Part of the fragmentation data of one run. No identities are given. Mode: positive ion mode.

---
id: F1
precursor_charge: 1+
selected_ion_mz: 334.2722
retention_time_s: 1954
masses: [317.3224, 316.3416, 302.3640, 298.2646, 288.0871, 271.2969, 237.1032, 234.1681, 226.1860, 203.2048, 171.1827, 164.1025, 163.0884, 152.1066, 151.1413, 140.0736, 133.1498, 123.0163, 110.9611, 109.1003, 99.0465, 88.0317]
heights: [31, 100, 5, 5, 65, 30, 22, 13, 22, 16, 17, 12, 16, 40, 23, 18, 12, 9, 12, 7, 7, 8]

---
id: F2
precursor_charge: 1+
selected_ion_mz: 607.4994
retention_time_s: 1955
masses: [590.3974, 589.4808, 551.4396, 413.3705, 341.2625, 324.1328, 323.2893, 216.9920]
heights: [2, 5, 8, 18, 11, 2, 100, 3]

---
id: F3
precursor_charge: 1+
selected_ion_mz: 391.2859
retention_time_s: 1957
masses: [373.3296, 279.0570, 260.9563, 166.9337, 148.9317, 113.0316, 71.0314]
heights: [2, 99, 18, 24, 100, 25, 11]

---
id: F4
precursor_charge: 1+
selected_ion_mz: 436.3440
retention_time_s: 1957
masses: [365.2870, 326.0833, 270.1583, 218.9584, 184.0708, 176.9721, 167.0333, 149.0235, 142.0682, 95.8972]
heights: [7, 6, 7, 6, 7, 6, 13, 100, 6, 5]

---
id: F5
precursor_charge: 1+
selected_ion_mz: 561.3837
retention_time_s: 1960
masses: [552.0102, 551.0200, 544.5468, 543.5998, 542.6215, 525.2859, 517.4291, 516.5413, 515.5909, 503.4987, 501.4889, 500.4967, 477.5348, 476.6904, 476.0051, 469.4791, 457.5500, 448.5321, 432.8623, 429.3032, 421.4228, 417.4226, 361.4358, 339.3082, 329.1337, 270.2554, 243.2850, 237.1357]
heights: [12, 12, 61, 100, 11, 20, 7, 62, 20, 36, 63, 7, 6, 6, 10, 8, 7, 6, 10, 21, 7, 7, 7, 9, 9, 8, 7, 8]

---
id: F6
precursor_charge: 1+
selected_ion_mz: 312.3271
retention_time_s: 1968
masses: [295.2805, 294.3046, 272.1429, 269.2726, 267.0569, 258.7454, 257.2813, 256.2970, 254.1078, 253.2169, 252.2462, 242.2793, 228.0984, 214.2471, 213.2292, 198.1632, 186.1872, 185.0365, 180.0381, 168.1161, 165.8093, 155.0919, 154.0763, 141.0805, 110.0821, 97.0741, 95.0541, 69.0965]
heights: [10, 100, 3, 7, 37, 3, 11, 14, 10, 18, 16, 13, 18, 10, 4, 4, 7, 10, 4, 4, 5, 4, 3, 4, 4, 4, 6, 3]

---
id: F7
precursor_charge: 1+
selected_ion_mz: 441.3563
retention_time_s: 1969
masses: [432.8385, 424.4660, 423.3977, 413.4331, 399.4831, 395.4033, 385.2980, 384.4004, 383.1803, 382.4567, 381.2982, 369.3352, 367.2759, 360.0014, 357.2925, 356.1588, 329.2603, 319.8088, 315.2957, 283.1754, 273.1054, 269.2857, 239.1838, 213.0249, 203.0513, 189.1012, 169.0112, 141.0074]
heights: [13, 76, 100, 6, 6, 12, 15, 7, 8, 19, 38, 5, 4, 4, 11, 8, 12, 5, 34, 17, 6, 12, 5, 4, 6, 4, 5, 11]

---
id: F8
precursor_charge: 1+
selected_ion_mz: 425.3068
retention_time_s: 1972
masses: [425.3116, 408.4145, 407.3947, 406.7217, 397.3847, 381.3770, 370.3500, 369.2933, 368.3243, 367.3021, 366.4312, 365.2611, 351.2394, 341.2778, 339.2860, 323.3767, 313.2063, 293.2820, 285.3094, 271.2758, 267.2438, 245.1730, 225.1498, 219.2030, 211.1836, 191.1208, 151.1348, 123.0781]
heights: [11, 17, 25, 6, 4, 3, 2, 100, 3, 3, 3, 7, 2, 25, 3, 11, 6, 2, 4, 3, 8, 5, 2, 3, 3, 2, 3, 3]

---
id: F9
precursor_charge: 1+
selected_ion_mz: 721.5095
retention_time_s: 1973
masses: [704.6412, 703.7198, 678.1541, 677.1911, 668.9664, 663.6132, 661.6649, 647.8083, 637.5366, 627.5113, 615.6174, 611.5383, 606.8270, 601.6673, 597.6317, 576.6422, 521.7000, 511.5201, 495.4636, 494.5270, 478.9307, 447.5124, 412.3632, 384.3533, 367.0132, 347.3968, 184.9493, 184.0412]
heights: [27, 39, 11, 7, 8, 18, 30, 19, 11, 6, 19, 7, 16, 6, 24, 7, 6, 6, 7, 8, 7, 8, 7, 8, 6, 7, 18, 100]

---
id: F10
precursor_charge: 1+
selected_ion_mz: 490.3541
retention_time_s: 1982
masses: [481.9361, 473.4299, 472.5568, 463.6733, 458.5593, 455.4492, 454.6862, 453.7585, 446.4946, 434.4324, 432.5280, 430.3951, 395.4060, 375.3845, 329.1948, 318.3023, 234.1361, 151.0364]
heights: [6, 100, 24, 3, 3, 12, 7, 2, 2, 2, 3, 4, 3, 2, 15, 3, 2, 3]

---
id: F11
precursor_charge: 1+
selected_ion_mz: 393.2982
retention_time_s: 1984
masses: [376.3657, 375.3610, 363.3156, 357.4243, 351.3897, 337.3032, 335.4038, 333.3302, 281.1474, 280.2202, 263.2527, 262.2948, 239.1144, 231.1741, 203.1779, 179.1471, 177.2258, 169.0882, 167.0729, 165.1136, 163.1677, 151.0014, 149.9499, 148.9830, 141.1778, 123.0872, 114.1053, 109.0874]
heights: [63, 100, 8, 17, 12, 12, 48, 9, 69, 38, 9, 6, 8, 5, 4, 5, 4, 9, 8, 4, 5, 21, 29, 35, 6, 6, 6, 11]

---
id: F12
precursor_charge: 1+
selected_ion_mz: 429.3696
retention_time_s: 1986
masses: [418.1449, 411.4830, 402.1257, 397.7003, 394.3664, 384.9235, 373.4194, 372.3171, 371.1153, 370.1073, 369.3542, 367.4262, 359.2795, 347.2193, 345.1499, 344.0909, 342.0905, 341.1614, 328.6786, 319.1116, 312.3769, 310.3600, 299.2289, 271.2710, 269.1745, 261.2227, 251.2975, 149.1208]
heights: [14, 100, 16, 13, 7, 12, 37, 9, 22, 9, 16, 7, 31, 7, 10, 9, 29, 45, 10, 72, 18, 20, 12, 11, 7, 7, 10, 16]

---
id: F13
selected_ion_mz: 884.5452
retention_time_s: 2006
masses: [866.8040, 840.9717, 825.2439, 822.0698, 815.7161, 799.1149, 797.7250, 794.6656, 782.8760, 778.7238, 761.3098, 754.6211, 741.3727, 734.6119, 725.5530, 714.5466, 701.8693, 700.0250, 689.5720, 656.9617, 651.9788, 645.3187, 637.5947, 635.8132, 624.6798, 497.7304, 425.6915, 367.1876]
heights: [30, 55, 32, 36, 18, 27, 100, 12, 27, 17, 22, 34, 21, 25, 16, 21, 22, 27, 11, 12, 12, 10, 11, 17, 38, 12, 22, 11]

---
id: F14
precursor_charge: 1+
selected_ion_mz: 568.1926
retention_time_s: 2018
masses: [559.5311, 551.5825, 550.7080, 549.6114, 533.4990, 532.6893, 523.6110, 521.8201, 519.2513, 518.3591, 512.4619, 510.5983, 508.3891, 507.4295, 505.4561, 492.4203, 487.6645, 483.0671, 455.5049, 429.4638, 409.4630, 371.1739, 311.3663, 309.3274, 297.3123, 236.1673, 181.1374, 177.2305]
heights: [18, 66, 75, 60, 14, 16, 28, 11, 100, 19, 19, 14, 27, 38, 33, 18, 12, 17, 9, 9, 16, 48, 22, 11, 9, 9, 12, 9]

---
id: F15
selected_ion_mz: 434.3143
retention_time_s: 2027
masses: [417.4257, 416.3866, 415.4605, 399.2914, 392.1994, 389.3833, 376.2534, 374.1796, 372.3210, 369.0020, 366.0891, 348.7815, 346.4070, 337.3070, 325.2967, 322.9535, 320.9819, 297.1965, 294.1706, 276.1676, 248.0865, 207.2663, 201.1353, 196.1371, 167.0078, 140.1509, 125.0259, 123.1507]
heights: [100, 70, 10, 11, 5, 18, 21, 9, 15, 7, 6, 17, 7, 8, 15, 33, 20, 9, 6, 5, 14, 6, 11, 10, 5, 6, 8, 10]

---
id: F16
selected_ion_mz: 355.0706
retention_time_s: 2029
masses: [337.3485, 335.6966, 325.1357, 320.3181, 313.3557, 312.1819, 299.2876, 297.0274, 294.9142, 285.0248, 283.3271, 281.2062, 270.3334, 269.1334, 268.0741, 266.9890, 255.2135, 236.2284, 221.2111, 198.9672, 193.2018, 175.0941, 154.0956, 133.1207, 123.0888, 112.0751, 103.0871, 83.0954]
heights: [66, 8, 5, 19, 10, 10, 13, 5, 14, 70, 9, 9, 7, 22, 7, 100, 6, 12, 5, 4, 7, 7, 4, 9, 10, 8, 14, 4]

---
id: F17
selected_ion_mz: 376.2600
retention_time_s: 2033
masses: [360.1013, 359.4206, 344.3382, 340.3248, 334.1708, 333.0796, 332.0883, 331.2583, 330.3989, 321.0400, 316.0288, 299.3622, 294.2875, 288.8394, 288.0332, 275.0936, 257.1989, 253.2895, 235.2879, 233.1807, 215.2683, 195.2332, 190.1378, 189.1885, 176.1033, 167.1175, 149.1601, 109.0442]
heights: [12, 100, 11, 22, 33, 27, 47, 12, 27, 31, 17, 13, 27, 19, 12, 23, 29, 10, 29, 10, 17, 28, 46, 24, 17, 10, 47, 31]

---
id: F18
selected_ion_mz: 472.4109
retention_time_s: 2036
masses: [455.4349, 445.2567, 444.4554, 440.6602, 437.3804, 431.2927, 428.5067, 427.4962, 417.2584, 413.1354, 412.3585, 409.5015, 398.4260, 387.0283, 360.3276, 356.4161, 353.2758, 331.0638, 329.2224, 328.1544, 323.3724, 314.0703, 276.0826, 230.1263, 213.2190, 193.1113, 181.0816, 127.1432]
heights: [100, 9, 6, 6, 14, 6, 8, 41, 23, 6, 9, 21, 6, 22, 8, 6, 10, 7, 9, 7, 8, 8, 8, 8, 5, 7, 6, 7]

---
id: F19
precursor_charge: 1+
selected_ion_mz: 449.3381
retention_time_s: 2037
masses: [431.3917, 402.2416, 336.3066, 335.1107, 335.0938, 329.7905, 304.9283, 164.9218, 151.1477, 140.9592, 123.1165, 112.1007, 109.1013, 93.9215]
heights: [45, 30, 33, 26, 27, 28, 30, 37, 40, 30, 100, 26, 56, 30]

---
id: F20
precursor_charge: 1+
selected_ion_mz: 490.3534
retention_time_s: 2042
masses: [481.7260, 477.5754, 475.1635, 474.3370, 473.4050, 472.4927, 455.3749, 454.6840, 448.4901, 445.3300, 432.2828, 430.4855, 427.4333, 405.2427, 403.1573, 402.2436, 395.2445, 369.2335, 336.6575, 331.0432, 329.1951, 320.2873, 275.1674, 234.1135, 151.1717]
heights: [9, 3, 2, 2, 100, 66, 13, 4, 2, 3, 3, 8, 2, 3, 5, 3, 4, 2, 4, 2, 14, 2, 2, 3, 6]

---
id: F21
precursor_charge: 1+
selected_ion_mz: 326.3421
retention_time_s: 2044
masses: [310.2463, 303.8378, 297.2450, 285.3258, 282.1732, 281.2645, 280.3384, 268.2861, 252.0353, 251.0974, 243.2755, 242.0355, 235.1451, 223.2491, 199.1075, 189.0542, 184.1419, 182.8748, 180.9746, 177.1147, 175.0052, 133.1109, 127.1062, 121.0531, 113.0610, 88.1188, 74.9965, 74.0621]
heights: [4, 6, 4, 7, 2, 14, 3, 7, 10, 100, 5, 2, 3, 2, 2, 4, 4, 2, 4, 8, 18, 11, 7, 4, 6, 6, 3, 11]

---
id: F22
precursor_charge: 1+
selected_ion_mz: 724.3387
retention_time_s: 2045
masses: [707.6852, 706.7052, 705.5208, 682.5953, 680.5591, 676.1173, 665.9706, 663.7240, 639.2480, 635.0243, 626.8866, 625.7141, 604.7032, 600.7353, 599.6949, 592.7521, 583.6469, 574.5494, 554.2380, 518.4323, 505.5025, 497.4621, 473.4797, 463.4412, 437.5201, 364.3762, 308.8453, 184.1314]
heights: [47, 68, 30, 46, 32, 18, 36, 28, 21, 32, 68, 71, 32, 22, 100, 21, 16, 25, 19, 16, 19, 19, 20, 20, 21, 34, 23, 19]

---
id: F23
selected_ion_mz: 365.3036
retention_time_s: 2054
masses: [338.4032, 320.3563, 308.2693, 307.3405, 295.3236, 293.1293, 291.3503, 253.2415, 249.2846, 239.2856, 225.2036, 211.1638, 197.1040, 195.1538, 191.2307, 185.1873, 181.2145, 179.2218, 177.1868, 167.0337, 139.1738, 137.1242, 123.1073, 111.1487, 99.1094, 95.1052, 94.0097, 93.0130]
heights: [21, 21, 32, 100, 24, 28, 73, 38, 67, 58, 59, 18, 33, 20, 23, 57, 32, 22, 18, 15, 32, 30, 58, 54, 18, 27, 23, 16]

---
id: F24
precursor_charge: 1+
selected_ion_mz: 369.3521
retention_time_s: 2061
masses: [369.3544, 288.2770, 260.2457, 259.2425, 257.2264, 244.2145, 243.2112, 216.1832, 215.1798, 203.1801, 201.1648, 189.1638, 176.1517, 175.1481, 163.1485, 162.1362, 161.1327, 149.1327, 148.1203, 147.1170, 136.1201, 135.1170, 133.1013, 123.1170, 121.1010, 109.1012, 97.1009, 95.0854]
heights: [100, 7, 12, 12, 7, 10, 13, 11, 12, 8, 7, 8, 7, 13, 8, 10, 22, 14, 12, 29, 9, 21, 8, 13, 11, 23, 10, 24]

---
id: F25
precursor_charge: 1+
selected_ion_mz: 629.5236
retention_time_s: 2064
masses: [629.5236, 614.5002, 557.4784, 543.4623, 517.3981, 500.4077, 487.3996, 475.4001, 461.3353, 431.3374, 363.2746]
heights: [100, 2, 1, 7, 35, 1, 2, 8, 2, 18, 2]

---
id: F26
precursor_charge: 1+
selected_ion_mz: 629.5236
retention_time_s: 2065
masses: [599.5878, 543.5664, 517.4705, 487.4745, 475.4923, 461.4180, 431.3915, 364.3175]
heights: [3, 16, 100, 9, 7, 6, 22, 3]

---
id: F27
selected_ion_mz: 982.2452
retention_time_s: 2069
masses: [964.6260, 938.0923, 897.3977, 835.5760, 784.6775, 754.3299, 726.3300, 627.4744, 626.3850, 624.4526, 608.2712, 590.2798, 587.5214, 580.2458, 535.5907, 501.2916, 340.0374, 311.2501, 276.1549, 269.1939]
heights: [7, 3, 7, 2, 2, 2, 2, 3, 71, 2, 100, 2, 3, 3, 2, 3, 17, 2, 2, 4]

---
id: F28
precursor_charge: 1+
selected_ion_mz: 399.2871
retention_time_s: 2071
masses: [382.4688, 381.4200, 380.7284, 371.4155, 367.2965, 363.3389, 354.3715, 343.2214, 341.3874, 339.2921, 336.2276, 329.2720, 307.3680, 299.1622, 285.2310, 273.2664, 255.2270, 247.2531, 231.2312, 213.1527, 199.0143, 189.0809, 149.0821, 128.9776, 109.0127]
heights: [12, 54, 5, 6, 3, 3, 4, 3, 7, 10, 2, 4, 3, 100, 3, 3, 13, 3, 3, 2, 22, 2, 3, 3, 2]

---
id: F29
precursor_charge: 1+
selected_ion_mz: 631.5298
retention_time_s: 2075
masses: [631.5308, 616.5128, 615.5081, 558.4772, 545.4669, 544.4664, 519.4044, 518.4014, 517.3983, 501.4133, 488.4005, 477.4045, 476.4034, 475.4001, 433.3430, 432.3397, 431.3374, 364.2778]
heights: [100, 1, 1, 1, 2, 3, 12, 15, 3, 1, 1, 4, 11, 4, 3, 7, 3, 1]

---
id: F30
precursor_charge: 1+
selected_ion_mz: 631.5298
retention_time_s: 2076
masses: [545.5563, 544.5426, 543.5424, 519.4775, 518.4847, 517.4852, 501.4882, 489.4879, 488.4724, 477.4606, 476.4773, 475.4789, 463.4837, 462.4911, 433.3981, 432.4004, 431.4175, 365.3365, 364.3894]
heights: [10, 14, 2, 61, 100, 20, 2, 5, 7, 5, 10, 4, 2, 5, 9, 21, 8, 4, 3]

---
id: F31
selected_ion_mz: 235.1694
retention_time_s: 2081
masses: [218.1637, 217.2527, 203.0869, 194.0984, 193.1115, 189.2200, 179.1138, 177.1710, 175.2012, 167.1478, 165.1245, 161.1989, 158.9895, 151.1589, 135.1412, 132.1773, 123.0384, 118.1598, 113.0165]
heights: [3, 32, 4, 2, 6, 10, 13, 4, 7, 3, 5, 5, 3, 9, 5, 10, 3, 100, 3]

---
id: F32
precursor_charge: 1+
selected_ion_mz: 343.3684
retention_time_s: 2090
masses: [327.7760, 325.4014, 316.2667, 313.1732, 301.1589, 283.0918, 281.2793, 280.2894, 265.3346, 245.2809, 243.1601, 227.2617, 217.2500, 212.2239, 149.1619, 137.0437, 105.0826, 97.1165]
heights: [4, 100, 8, 36, 46, 30, 9, 12, 3, 11, 35, 8, 18, 3, 11, 3, 5, 5]

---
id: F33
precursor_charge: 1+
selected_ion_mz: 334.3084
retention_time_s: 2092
masses: [317.2542, 316.3922, 290.0331, 278.2792, 223.1726, 210.2375, 204.1618, 202.2000, 186.9629, 171.0923, 140.0624, 126.0061, 100.9993, 83.0976]
heights: [100, 47, 7, 7, 21, 5, 14, 5, 8, 10, 21, 4, 4, 2]

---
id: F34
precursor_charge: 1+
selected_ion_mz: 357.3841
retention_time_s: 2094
masses: [339.3174, 327.3157, 325.2734, 322.3870, 321.2400, 315.3131, 312.9137, 312.3084, 311.2524, 301.2896, 299.1009, 295.2710, 287.3128, 286.2408, 285.3201, 280.2900, 271.8159, 265.3211, 256.9876, 246.1170, 245.1659, 243.8333, 227.0531, 217.0435, 213.2235, 201.0919, 157.9792, 108.9781]
heights: [21, 6, 3, 6, 9, 5, 6, 100, 5, 4, 4, 2, 4, 2, 9, 6, 4, 8, 2, 2, 9, 4, 6, 4, 5, 4, 3, 3]

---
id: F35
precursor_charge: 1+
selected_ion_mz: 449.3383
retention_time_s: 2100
masses: [438.4921, 432.4447, 431.3570, 406.2239, 393.2930, 390.9208, 389.4507, 387.9907, 381.2704, 379.4229, 376.3670, 375.3022, 374.4166, 365.2022, 354.2856, 337.3247, 335.2632, 331.1559, 327.3257, 319.3842, 313.9430, 257.2794, 163.1047, 151.1940, 149.1514, 137.1720, 123.0236, 109.0721]
heights: [4, 13, 100, 3, 4, 4, 21, 3, 3, 4, 5, 11, 3, 2, 2, 4, 2, 3, 3, 2, 2, 3, 3, 9, 3, 3, 7, 6]

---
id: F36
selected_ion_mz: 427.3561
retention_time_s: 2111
masses: [410.3760, 409.2309, 392.1896, 391.3083, 385.3736, 371.3141, 369.3218, 368.3420, 367.2996, 349.1179, 343.1724, 329.3872, 322.2542, 315.2960, 297.2654, 287.2395, 283.2379, 275.2639, 273.3090, 271.2814, 269.2668, 231.1136, 221.0971, 209.0019, 203.2166, 185.1137, 129.0107, 110.9898]
heights: [17, 63, 5, 5, 4, 41, 9, 4, 16, 5, 4, 5, 6, 44, 7, 51, 5, 5, 5, 3, 100, 7, 3, 6, 8, 26, 21, 3]

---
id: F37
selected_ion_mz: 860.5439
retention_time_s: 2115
masses: [844.1162, 843.0298, 842.4179, 816.6202, 814.6946, 810.7110, 808.6825, 801.7269, 800.6234, 798.7081, 797.4326, 783.5428, 778.7527, 775.3135, 773.5193, 757.5638, 725.4420, 714.4753, 675.7679, 659.0068, 648.4338, 646.5397, 619.4172, 604.4550, 540.5021, 518.5994, 392.0363, 352.3654]
heights: [29, 21, 38, 54, 18, 34, 23, 80, 17, 21, 24, 34, 31, 84, 85, 44, 22, 13, 100, 29, 29, 17, 16, 18, 22, 19, 21, 23]

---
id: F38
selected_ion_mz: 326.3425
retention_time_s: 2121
masses: [308.3398, 292.9223, 291.2606, 285.0028, 279.2038, 270.3315, 267.2672, 266.2146, 255.3176, 253.2703, 251.0981, 249.2786, 239.2031, 212.2466, 208.1022, 196.2442, 194.0560, 185.1278, 174.9904, 158.0241, 140.1684, 138.1514, 136.1182, 132.1607, 124.1022, 123.1669, 99.1335, 85.1176]
heights: [37, 2, 2, 3, 4, 7, 17, 14, 7, 10, 100, 5, 3, 2, 2, 2, 4, 3, 11, 2, 4, 3, 3, 7, 3, 2, 6, 3]

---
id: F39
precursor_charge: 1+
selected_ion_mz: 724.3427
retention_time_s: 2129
masses: [707.7731, 706.6741, 705.6749, 693.9123, 691.5965, 689.5458, 688.6718, 682.4755, 666.6935, 665.5724, 664.5010, 650.8785, 643.6291, 639.3340, 637.6239, 626.5234, 625.6191, 600.6342, 599.5818, 583.5297, 578.8591, 563.5377, 539.6084, 402.3607, 397.1920, 364.3433, 333.2054, 183.9642]
heights: [94, 82, 42, 26, 48, 39, 32, 18, 100, 29, 37, 26, 20, 67, 20, 49, 33, 54, 64, 25, 18, 19, 21, 32, 17, 80, 17, 36]

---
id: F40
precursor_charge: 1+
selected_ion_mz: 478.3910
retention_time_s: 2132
masses: [469.5019, 462.3254, 461.4788, 460.5328, 449.0248, 443.7287, 437.4163, 433.4005, 431.4321, 421.1809, 420.2453, 418.7578, 417.3809, 393.0623, 391.4334, 375.4470, 362.3759, 351.3362, 349.2546, 347.2844, 313.2413, 297.2846, 293.1774, 239.1577, 222.9921, 219.2206, 198.2377, 111.1044]
heights: [14, 10, 61, 100, 11, 26, 8, 9, 9, 8, 7, 20, 8, 7, 8, 8, 8, 13, 13, 11, 7, 9, 7, 10, 9, 13, 8, 11]

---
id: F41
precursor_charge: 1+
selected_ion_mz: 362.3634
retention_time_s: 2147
masses: [344.3376, 320.3963, 318.0399, 317.3233, 302.1040, 299.2350, 289.3593, 281.1546, 277.1708, 263.0663, 250.2459, 229.1036, 214.1645, 195.8261, 190.1835, 187.1017, 181.1724, 179.2000, 166.1064, 152.1666, 151.1342, 139.1539, 125.1351, 123.1590, 118.9919, 113.0974, 111.9500, 96.9793]
heights: [100, 3, 7, 4, 5, 3, 3, 5, 3, 9, 7, 14, 8, 7, 3, 15, 4, 10, 5, 7, 3, 22, 4, 3, 7, 7, 4, 4]

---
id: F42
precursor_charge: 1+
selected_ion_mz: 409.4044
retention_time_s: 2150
masses: [392.2876, 391.3996, 373.4442, 367.3901, 365.3658, 363.3149, 351.3242, 349.2179, 335.3966, 293.3111, 233.2261, 221.2003, 207.2015, 205.1553, 193.2178, 191.2079, 179.1355, 177.1289, 167.1390, 165.1718, 151.0950, 139.1080, 137.1096, 123.0509, 111.0606, 109.0578, 99.0098, 95.0387]
heights: [8, 100, 19, 5, 4, 4, 5, 12, 3, 4, 4, 5, 5, 3, 5, 4, 4, 3, 3, 9, 15, 4, 7, 16, 4, 10, 4, 5]

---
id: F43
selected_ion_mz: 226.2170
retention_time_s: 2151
masses: [209.9376, 209.1277, 208.2210, 184.0390, 180.1981, 166.1322, 150.1625, 141.0537, 85.0480]
heights: [4, 36, 100, 4, 2, 20, 5, 6, 4]

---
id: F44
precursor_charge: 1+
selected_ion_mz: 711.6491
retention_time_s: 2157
masses: [704.0400, 702.5106, 694.6580, 693.6371, 681.3500, 679.5524, 676.5005, 655.7841, 653.7162, 651.2792, 645.1996, 641.7173, 635.9589, 628.3613, 627.3087, 624.7642, 616.4782, 594.9311, 592.8396, 591.0154, 566.8400, 549.4041, 523.5886, 496.1715, 465.8224, 430.2328, 367.3420, 291.3450]
heights: [36, 28, 45, 100, 28, 38, 24, 17, 22, 19, 18, 19, 19, 18, 46, 28, 26, 17, 38, 21, 19, 48, 29, 21, 17, 18, 36, 17]

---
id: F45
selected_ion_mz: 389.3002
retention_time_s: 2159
masses: [384.0638, 372.2374, 371.2598, 361.2609, 353.7078, 333.3125, 331.0945, 329.1312, 325.9757, 303.9708, 287.3296, 281.0792, 279.2569, 277.2575, 263.1436, 252.2159, 248.2245, 231.2463, 226.9260, 221.1405, 209.0702, 187.1086, 184.1967, 165.1524, 163.0442, 161.0189, 143.0846, 137.1548]
heights: [7, 31, 100, 7, 12, 7, 15, 8, 17, 7, 5, 6, 17, 6, 8, 5, 5, 10, 5, 11, 5, 8, 7, 10, 17, 8, 9, 5]

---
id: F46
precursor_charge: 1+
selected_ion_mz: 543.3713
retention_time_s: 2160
masses: [538.5507, 534.8763, 526.4792, 525.5720, 519.7928, 508.4167, 507.4422, 501.5442, 500.4079, 496.3181, 487.3850, 485.3183, 483.2411, 470.4546, 469.1870, 466.3122, 453.2003, 451.3342, 449.3123, 440.4238, 422.3749, 412.3683, 390.4053, 383.3001, 375.2094, 292.2636, 249.2209, 149.1190]
heights: [6, 6, 100, 90, 7, 13, 14, 6, 6, 30, 13, 20, 22, 9, 11, 10, 6, 7, 8, 6, 8, 8, 7, 8, 11, 6, 9, 6]

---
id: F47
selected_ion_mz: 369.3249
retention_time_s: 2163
masses: [369.3247, 351.3457, 327.0780, 324.3271, 295.2832, 256.2606, 113.0789, 112.0757]
heights: [100, 56, 3, 2, 2, 1, 1, 3]

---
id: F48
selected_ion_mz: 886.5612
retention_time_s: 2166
masses: [869.6229, 868.7905, 850.6049, 841.8578, 840.9380, 829.0743, 827.7387, 809.0330, 802.4343, 801.6326, 799.8029, 784.9171, 771.3480, 753.1852, 701.8984, 698.7667, 677.7388, 663.6853, 634.4797, 631.5366, 592.2378, 511.3896, 509.3931, 485.3270, 483.4108, 469.4891, 459.4456, 283.2172]
heights: [37, 25, 23, 24, 25, 18, 36, 15, 19, 36, 37, 17, 21, 21, 25, 20, 14, 17, 15, 18, 23, 19, 63, 100, 21, 19, 25, 14]

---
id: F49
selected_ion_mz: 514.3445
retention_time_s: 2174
masses: [514.3453, 458.2827, 402.2194, 326.1901, 252.1154]
heights: [100, 50, 21, 2, 1]

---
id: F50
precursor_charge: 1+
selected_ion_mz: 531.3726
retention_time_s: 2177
masses: [522.9357, 514.4400, 513.5629, 512.6136, 496.4925, 489.3483, 487.4822, 486.5920, 485.5909, 479.4319, 473.5401, 471.4376, 457.3904, 455.7378, 447.1873, 443.3323, 421.5067, 411.3096, 397.0571, 391.2892, 365.2470, 361.2737, 344.1884, 339.3500, 333.3871, 331.3200, 219.1410, 165.1017]
heights: [11, 15, 100, 34, 30, 31, 22, 39, 16, 9, 55, 81, 19, 11, 11, 8, 10, 9, 24, 18, 12, 8, 19, 10, 10, 11, 21, 11]

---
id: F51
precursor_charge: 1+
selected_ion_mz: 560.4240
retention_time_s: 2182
masses: [551.0714, 543.2513, 542.2839, 516.6088, 515.5211, 513.5787, 504.3773, 502.4359, 501.5363, 484.2022, 476.5655, 475.0133, 473.5121, 442.4644, 441.3463, 427.5101, 421.5011, 417.4329, 404.1791, 402.2905, 399.3221, 397.4229, 371.3272, 366.2988, 310.3448, 258.2617, 223.2160, 222.2059]
heights: [9, 59, 100, 28, 43, 14, 9, 13, 63, 38, 10, 12, 87, 9, 19, 16, 13, 19, 16, 11, 11, 10, 18, 12, 9, 9, 10, 11]

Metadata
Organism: Homo sapiens
Acquired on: LTQ Orbitrap Velos
Material: primary lung fibroblasts
Time: 24 h
Treatment: mock infection (no virus)
Method: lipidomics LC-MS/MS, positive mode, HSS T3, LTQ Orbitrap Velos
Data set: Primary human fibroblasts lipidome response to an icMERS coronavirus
